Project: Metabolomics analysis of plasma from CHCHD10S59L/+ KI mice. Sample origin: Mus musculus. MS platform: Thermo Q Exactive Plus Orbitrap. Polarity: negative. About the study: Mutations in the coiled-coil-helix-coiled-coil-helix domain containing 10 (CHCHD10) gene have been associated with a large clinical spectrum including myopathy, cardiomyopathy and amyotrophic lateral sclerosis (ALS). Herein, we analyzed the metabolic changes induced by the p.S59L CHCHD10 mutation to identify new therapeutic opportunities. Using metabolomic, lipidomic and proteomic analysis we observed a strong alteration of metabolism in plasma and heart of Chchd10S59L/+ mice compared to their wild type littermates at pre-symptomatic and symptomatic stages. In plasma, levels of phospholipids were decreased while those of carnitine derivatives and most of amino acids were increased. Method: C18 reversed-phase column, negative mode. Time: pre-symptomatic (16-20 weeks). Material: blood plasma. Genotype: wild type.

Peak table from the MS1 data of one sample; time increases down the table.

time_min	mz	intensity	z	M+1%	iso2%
0.90	180.882	2.4e5	-	-	-
0.90	180.899	1.9e5	-	-	-
0.90	556.294	1.6e5	-	-	-
0.90	367.817	1.5e5	-	-	-
0.90	88.987	1.4e5	-	-	-
0.90	318.060	1.4e5	-	-	-
0.90	162.893	1.1e5	-	-	-
0.91	526.834	5.9e5	-	-	-
0.91	598.832	5.6e5	-	-	-
0.91	759.726	4.8e5	-	-	-
0.91	661.749	4.7e5	-	-	-
0.91	446.821	4.6e5	-	-	-
0.91	293.864	3.4e5	-	-	-
0.91	224.978	2.8e5	-	-	-
0.91	365.940	2.8e5	-	-	-
0.91	608.836	2.4e5	-	-	-
0.91	414.887	2.4e5	-	-	-
0.91	576.850	2.2e5	-	-	-
0.91	677.723	1.9e5	-	-	-
0.91	294.872	1.8e5	-	-	-
0.91	414.831	1.7e5	-	-	-
0.91	775.700	1.5e5	-	-	-
0.91	350.839	1.5e5	-	-	-
0.91	62.962	1.4e5	-	-	-
0.91	345.835	6.8e5	-	-	-
0.91	478.873	6.6e5	-	-	-
0.91	202.996	5.7e5	-	-	-
0.91	554.824	5.2e5	-	-	-
0.91	231.062	4.7e5	-	-	-
0.91	145.923	4.4e5	-	-	-
0.91	363.846	4.2e5	-	-	-
0.91	564.790	3.8e5	-	-	-
0.91	348.844	3.6e5	-	-	-
0.91	548.991	3.2e5	-	-	-
0.91	182.012	3.2e5	-	-	-
0.91	564.965	2.7e5	-	-	-
0.91	261.038	2.7e5	-	-	-
0.91	294.928	2.6e5	-	-	-
0.91	586.771	2.5e5	-	-	-
0.91	308.006	2.0e5	-	-	-
